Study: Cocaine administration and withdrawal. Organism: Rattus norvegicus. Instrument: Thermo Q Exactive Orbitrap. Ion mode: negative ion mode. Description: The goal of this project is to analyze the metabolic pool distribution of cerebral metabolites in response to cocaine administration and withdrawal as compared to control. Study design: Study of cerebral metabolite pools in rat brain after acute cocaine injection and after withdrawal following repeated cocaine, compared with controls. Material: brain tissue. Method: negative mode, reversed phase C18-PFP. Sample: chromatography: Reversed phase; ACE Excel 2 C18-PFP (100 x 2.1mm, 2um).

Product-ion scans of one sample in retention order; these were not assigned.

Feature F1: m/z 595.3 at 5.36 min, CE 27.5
223.0[48]
241.0[397]
279.2[999]
280.4[132]
315.1[471]
316.1[34]
415.2[709]
416.2[98]

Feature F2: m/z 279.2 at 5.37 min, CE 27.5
261.2[999]
262.3[154]
279.4[45]

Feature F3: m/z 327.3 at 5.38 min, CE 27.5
191.2[99]
283.2[999]

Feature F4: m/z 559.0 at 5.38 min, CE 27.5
214.5[32]
279.3[50]
427.4[999]
428.4[222]
540.5[58]

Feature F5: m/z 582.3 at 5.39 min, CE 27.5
279.2[999]
280.3[123]

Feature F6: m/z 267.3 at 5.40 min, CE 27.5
94.9[20]
108.1[30]
109.0[59]
152.9[22]
248.6[261]
249.4[365]
250.3[281]
267.2[999]

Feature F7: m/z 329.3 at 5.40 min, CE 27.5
231.2[69]
251.2[33]
285.3[999]
286.3[86]
311.2[46]

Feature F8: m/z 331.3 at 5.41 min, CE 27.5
232.2[53]
286.2[999]
287.3[116]
312.7[107]
313.3[348]
314.4[85]

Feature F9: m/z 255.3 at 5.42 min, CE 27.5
237.2[230]
238.2[17]
255.3[999]

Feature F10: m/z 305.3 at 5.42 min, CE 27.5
207.1[48]
261.3[999]
262.3[56]
287.2[397]
288.3[61]
289.3[34]
303.3[56]

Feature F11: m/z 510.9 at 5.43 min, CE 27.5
226.9[999]
281.4[550]
282.3[489]
283.9[485]
394.2[482]
423.1[434]
436.1[523]
480.5[444]
492.2[774]
493.5[779]

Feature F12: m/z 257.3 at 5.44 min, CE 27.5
238.2[999]
257.3[997]

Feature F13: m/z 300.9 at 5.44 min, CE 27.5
242.1[548]
244.2[410]
257.1[740]
269.2[264]
273.3[309]
274.3[296]
282.4[494]
283.3[646]
285.4[999]
301.1[942]

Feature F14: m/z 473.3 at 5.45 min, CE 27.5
205.1[790]
206.2[111]
267.1[165]
268.2[38]
443.3[160]
444.4[39]
457.3[894]
458.3[750]
459.4[138]
473.4[999]

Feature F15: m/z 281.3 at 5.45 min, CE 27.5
95.1[20]
263.2[594]
264.3[181]
281.3[999]

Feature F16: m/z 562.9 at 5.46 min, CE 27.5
297.2[988]
325.2[999]
336.6[195]
428.3[202]
429.4[566]
430.5[580]
491.6[254]
532.4[872]
533.5[421]
562.8[243]

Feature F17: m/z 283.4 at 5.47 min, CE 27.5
264.2[999]
265.2[84]
283.3[190]

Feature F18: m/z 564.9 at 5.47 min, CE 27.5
281.3[999]
282.2[130]

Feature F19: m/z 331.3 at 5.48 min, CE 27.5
233.2[47]
287.3[278]
313.2[999]
314.3[237]
331.3[40]

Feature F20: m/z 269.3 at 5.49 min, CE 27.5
209.4[17]
251.4[409]
252.2[87]
269.3[999]

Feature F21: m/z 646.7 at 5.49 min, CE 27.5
263.2[203]
364.4[336]
365.4[585]
390.4[999]
391.4[263]
406.4[220]
614.6[347]
616.7[802]
617.6[330]
627.6[284]

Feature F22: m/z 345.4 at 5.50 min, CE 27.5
313.3[999]
314.3[222]
331.3[49]

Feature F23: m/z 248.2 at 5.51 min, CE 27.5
174.1[64]
205.1[137]
230.1[999]
231.2[131]
248.1[67]

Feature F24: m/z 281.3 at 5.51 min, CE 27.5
261.4[39]
263.2[999]
264.1[238]
281.3[395]

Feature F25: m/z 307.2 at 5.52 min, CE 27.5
261.3[49]
271.4[32]
287.3[54]
289.3[999]
290.3[192]

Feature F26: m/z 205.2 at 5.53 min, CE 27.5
189.1[38]
190.1[13]
205.1[999]

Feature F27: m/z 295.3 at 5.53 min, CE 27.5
235.9[82]
237.2[158]
251.2[92]
276.8[137]
277.4[999]
278.2[97]
279.2[100]
291.3[84]
293.3[116]
295.2[328]

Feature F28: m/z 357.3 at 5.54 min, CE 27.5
259.2[102]
279.4[83]
313.3[999]
314.4[31]
339.4[105]

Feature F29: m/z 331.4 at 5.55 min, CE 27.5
313.4[999]
314.3[137]

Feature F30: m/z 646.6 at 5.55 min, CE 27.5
263.2[203]
364.4[318]
365.4[602]
390.4[999]
391.4[230]
614.7[372]
616.7[807]
617.7[342]
627.7[300]
628.6[202]

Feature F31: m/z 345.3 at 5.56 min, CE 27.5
313.3[999]
314.3[227]
331.3[55]

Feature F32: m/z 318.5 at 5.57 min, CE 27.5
297.5[186]
298.5[999]
299.4[161]
303.4[33]
318.5[82]

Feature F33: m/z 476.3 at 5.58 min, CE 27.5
279.2[999]
280.2[39]

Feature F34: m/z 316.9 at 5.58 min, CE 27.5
272.4[64]
296.5[363]
297.6[999]

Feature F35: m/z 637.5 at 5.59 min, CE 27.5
316.9[134]
317.6[999]
318.5[926]
353.3[61]
378.4[52]
379.6[63]
505.4[594]
506.5[86]
605.5[149]
606.7[58]

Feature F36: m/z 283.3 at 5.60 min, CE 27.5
265.2[969]
266.4[74]
283.3[999]

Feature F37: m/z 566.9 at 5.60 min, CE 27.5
298.6[508]
311.1[762]
312.3[485]
337.5[981]
521.4[507]
522.5[827]
533.6[754]
535.5[999]
548.6[767]
565.3[399]

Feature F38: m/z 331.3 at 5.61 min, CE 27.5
313.3[999]
314.4[159]
331.3[35]

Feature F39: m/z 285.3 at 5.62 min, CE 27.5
135.5[58]
147.0[54]
174.1[63]
183.2[44]
264.4[57]
266.3[999]
267.2[184]

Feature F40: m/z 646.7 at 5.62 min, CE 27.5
263.3[208]
364.3[308]
365.4[500]
390.5[999]
391.4[198]
614.6[276]
615.9[206]
616.7[720]
617.8[323]
627.6[262]

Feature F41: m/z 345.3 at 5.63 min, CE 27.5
313.3[999]
314.3[237]
331.3[52]

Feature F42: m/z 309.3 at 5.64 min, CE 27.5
181.0[65]
265.5[304]
279.5[85]
281.4[252]
289.4[236]
291.3[999]
292.3[289]
295.5[75]
296.2[83]
309.4[717]

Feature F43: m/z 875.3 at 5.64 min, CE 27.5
726.7[40]
728.6[55]
741.7[999]
742.6[613]
743.7[221]

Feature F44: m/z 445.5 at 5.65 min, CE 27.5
191.1[109]
295.3[51]
313.3[999]
314.4[220]
331.3[36]
415.4[303]
416.4[124]
427.4[132]
428.5[45]

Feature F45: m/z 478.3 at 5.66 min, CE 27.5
281.2[999]

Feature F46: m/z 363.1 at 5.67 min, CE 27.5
271.2[999]
289.1[566]

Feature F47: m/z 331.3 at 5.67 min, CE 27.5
313.3[999]
314.3[157]
331.3[33]

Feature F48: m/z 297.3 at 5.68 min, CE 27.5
176.1[73]
183.0[175]
184.0[120]
253.2[116]
269.2[88]
279.2[999]
280.9[235]
282.2[194]
294.3[160]
297.4[181]

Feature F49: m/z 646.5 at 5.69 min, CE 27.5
263.2[212]
364.4[325]
365.4[551]
390.4[999]
391.4[234]
614.6[319]
616.7[838]
617.6[311]
627.6[388]
628.5[226]

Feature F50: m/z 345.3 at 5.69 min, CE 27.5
313.3[999]
314.3[149]
331.3[35]

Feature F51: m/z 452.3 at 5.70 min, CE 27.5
255.2[999]
256.3[77]

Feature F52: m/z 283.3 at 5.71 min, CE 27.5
135.1[151]
174.0[278]
187.1[301]
189.0[79]
199.1[97]
239.1[152]
251.3[93]
265.3[999]
266.2[157]
283.2[620]

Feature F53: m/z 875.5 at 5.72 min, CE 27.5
728.7[377]
741.7[999]
742.7[609]
743.6[228]
754.7[55]

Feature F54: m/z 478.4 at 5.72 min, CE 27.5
281.2[999]
282.2[86]

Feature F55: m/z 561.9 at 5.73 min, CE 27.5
256.1[83]
336.3[81]
338.4[83]
341.4[80]
427.5[365]
428.5[999]
429.4[344]
478.3[57]
499.6[61]
532.6[395]

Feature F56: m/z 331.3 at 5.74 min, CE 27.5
313.4[999]
314.3[144]
331.3[31]

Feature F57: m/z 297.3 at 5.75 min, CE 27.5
183.0[443]
184.0[202]
228.2[83]
254.4[103]
265.2[101]
278.1[165]
279.3[999]
280.7[498]
282.3[302]
297.3[395]

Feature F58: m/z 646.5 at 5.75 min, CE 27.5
364.4[350]
365.4[526]
390.4[999]
391.4[262]
406.4[222]
614.6[297]
616.7[850]
617.8[228]
627.6[433]
628.6[270]

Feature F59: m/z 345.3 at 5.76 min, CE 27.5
313.3[999]
314.4[216]
331.3[49]

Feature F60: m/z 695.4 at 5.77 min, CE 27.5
257.2[129]
277.2[640]
303.3[64]
392.3[119]
417.2[999]
418.4[70]
435.3[76]
477.2[63]
647.5[216]
648.5[104]

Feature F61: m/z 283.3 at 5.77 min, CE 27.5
82.9[142]
174.1[628]
187.1[271]
189.0[126]
199.1[304]
255.1[98]
264.5[136]
265.2[999]
266.2[164]
283.3[101]

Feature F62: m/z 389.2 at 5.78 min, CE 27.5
271.3[31]
297.2[999]
315.1[838]

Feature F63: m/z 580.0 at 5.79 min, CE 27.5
433.2[999]
459.3[65]
518.3[48]

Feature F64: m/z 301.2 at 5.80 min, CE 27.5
203.1[66]
257.2[999]
283.2[39]

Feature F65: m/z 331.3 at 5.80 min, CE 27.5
313.3[999]
314.3[142]
331.3[30]

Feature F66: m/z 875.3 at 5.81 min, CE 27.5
728.7[79]
741.7[999]
742.7[582]
743.8[202]

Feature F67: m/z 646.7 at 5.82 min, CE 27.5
364.4[305]
365.4[532]
390.5[999]
391.4[312]
614.7[301]
615.9[224]
616.7[804]
617.8[315]
627.5[572]
628.6[327]

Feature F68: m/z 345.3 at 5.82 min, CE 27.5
313.3[999]
314.3[221]
331.3[51]

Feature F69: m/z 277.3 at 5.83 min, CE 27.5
179.1[45]
233.3[999]
257.2[33]
258.6[31]
259.3[268]
260.2[38]

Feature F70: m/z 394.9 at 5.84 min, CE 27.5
284.2[133]
337.1[109]
338.1[730]
339.3[189]
351.1[999]
363.1[188]
366.4[912]
377.4[219]
380.2[122]
381.3[121]

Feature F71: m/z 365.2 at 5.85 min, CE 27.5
273.2[999]
291.2[435]

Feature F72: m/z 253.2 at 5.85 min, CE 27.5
111.2[13]
185.3[15]
208.3[31]
209.2[77]
222.1[16]
224.2[28]
225.3[12]
235.3[290]
236.2[66]
253.2[999]

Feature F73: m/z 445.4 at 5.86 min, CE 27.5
190.9[91]
295.3[46]
313.3[999]
314.4[184]
331.3[33]
415.4[307]
416.5[109]
427.4[117]
428.4[41]

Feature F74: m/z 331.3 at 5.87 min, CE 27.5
313.3[999]
314.3[209]
331.2[45]

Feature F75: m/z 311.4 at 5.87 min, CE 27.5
154.9[39]
171.1[88]
183.0[335]
184.2[41]
235.0[85]
292.8[153]
293.4[999]
294.4[202]
311.3[279]

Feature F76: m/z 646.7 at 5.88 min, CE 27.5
263.2[260]
364.4[356]
365.4[523]
390.4[999]
391.4[293]
614.6[288]
616.7[773]
617.7[368]
627.6[696]
628.6[349]

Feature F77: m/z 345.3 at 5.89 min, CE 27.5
313.2[999]
314.3[238]
331.3[54]

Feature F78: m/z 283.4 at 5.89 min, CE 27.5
134.9[155]
174.0[460]
175.2[102]
187.2[190]
189.1[142]
199.3[220]
255.0[117]
265.1[999]
266.2[274]
283.2[950]

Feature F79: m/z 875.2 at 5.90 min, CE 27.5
741.6[999]
742.7[523]
743.7[210]

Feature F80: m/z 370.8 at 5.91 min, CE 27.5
312.2[828]
313.2[406]
326.2[649]
327.2[226]
339.3[240]
351.4[231]
352.3[664]
353.3[893]
354.2[999]
355.2[239]

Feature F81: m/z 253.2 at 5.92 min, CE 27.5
97.0[47]
124.9[8]
179.9[11]
182.1[13]
191.2[7]
196.1[9]
219.9[13]
235.2[216]
236.3[46]
253.2[999]

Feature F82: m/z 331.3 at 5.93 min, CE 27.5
313.4[999]
314.3[151]
331.3[31]

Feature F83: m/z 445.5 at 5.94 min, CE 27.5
191.1[93]
295.2[44]
313.2[999]
314.4[187]
331.2[36]
415.3[305]
416.4[105]
427.4[106]
428.4[44]

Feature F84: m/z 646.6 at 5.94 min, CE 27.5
263.3[203]
364.4[358]
365.4[585]
390.4[999]
391.4[320]
614.6[314]
616.7[755]
617.7[317]
627.6[799]
628.5[418]

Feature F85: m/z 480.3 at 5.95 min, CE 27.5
408.6[128]
409.4[999]
421.4[31]
423.5[115]
424.3[633]
425.4[45]
437.5[36]

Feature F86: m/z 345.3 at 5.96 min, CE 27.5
313.4[999]
314.2[124]
331.3[33]

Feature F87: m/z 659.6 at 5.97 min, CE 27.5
365.3[626]
366.3[124]
404.5[166]
598.5[266]
616.7[190]
627.6[999]
628.6[496]
630.6[195]
641.5[521]
642.6[142]

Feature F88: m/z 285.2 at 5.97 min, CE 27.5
83.0[49]
123.1[71]
159.0[117]
161.1[75]
174.0[999]
189.1[96]
201.2[167]
265.2[131]
267.1[960]
268.2[134]

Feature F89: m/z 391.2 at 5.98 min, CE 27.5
299.1[999]
317.1[444]

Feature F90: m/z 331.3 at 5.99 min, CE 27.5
313.4[999]
314.3[164]
331.3[39]

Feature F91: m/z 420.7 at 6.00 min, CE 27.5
303.2[374]
327.0[313]
329.2[412]
345.0[999]
378.4[460]
387.2[461]
389.4[492]
392.3[286]
401.4[265]
403.3[641]

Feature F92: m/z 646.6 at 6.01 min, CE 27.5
263.3[204]
364.4[312]
365.4[534]
390.5[999]
391.4[271]
614.7[299]
616.6[785]
617.7[307]
627.6[894]
628.7[477]

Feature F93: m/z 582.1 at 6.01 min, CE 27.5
435.3[999]
461.3[47]

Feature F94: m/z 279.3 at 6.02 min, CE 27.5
259.3[54]
261.2[999]
262.3[164]
279.2[38]

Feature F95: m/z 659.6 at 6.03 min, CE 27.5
365.3[999]
366.3[212]
404.5[169]
598.3[430]
616.5[219]
627.5[766]
628.7[420]
630.7[184]
641.7[350]
642.7[217]

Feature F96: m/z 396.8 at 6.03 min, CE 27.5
279.1[147]
287.0[100]
340.8[115]
351.2[172]
352.4[100]
353.3[121]
355.3[113]
366.3[205]
367.6[137]
369.2[999]

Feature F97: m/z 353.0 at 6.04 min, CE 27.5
235.3[187]
279.3[951]
295.0[516]
320.3[241]
324.1[168]
335.4[289]
336.3[803]
337.3[999]
338.1[168]
347.3[357]

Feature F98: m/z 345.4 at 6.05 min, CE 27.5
313.3[999]
314.3[153]
331.3[38]

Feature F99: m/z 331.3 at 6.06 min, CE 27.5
313.3[999]
314.2[168]
331.3[35]

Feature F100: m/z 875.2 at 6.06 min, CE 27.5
728.7[46]
741.7[999]
742.7[566]
743.7[237]
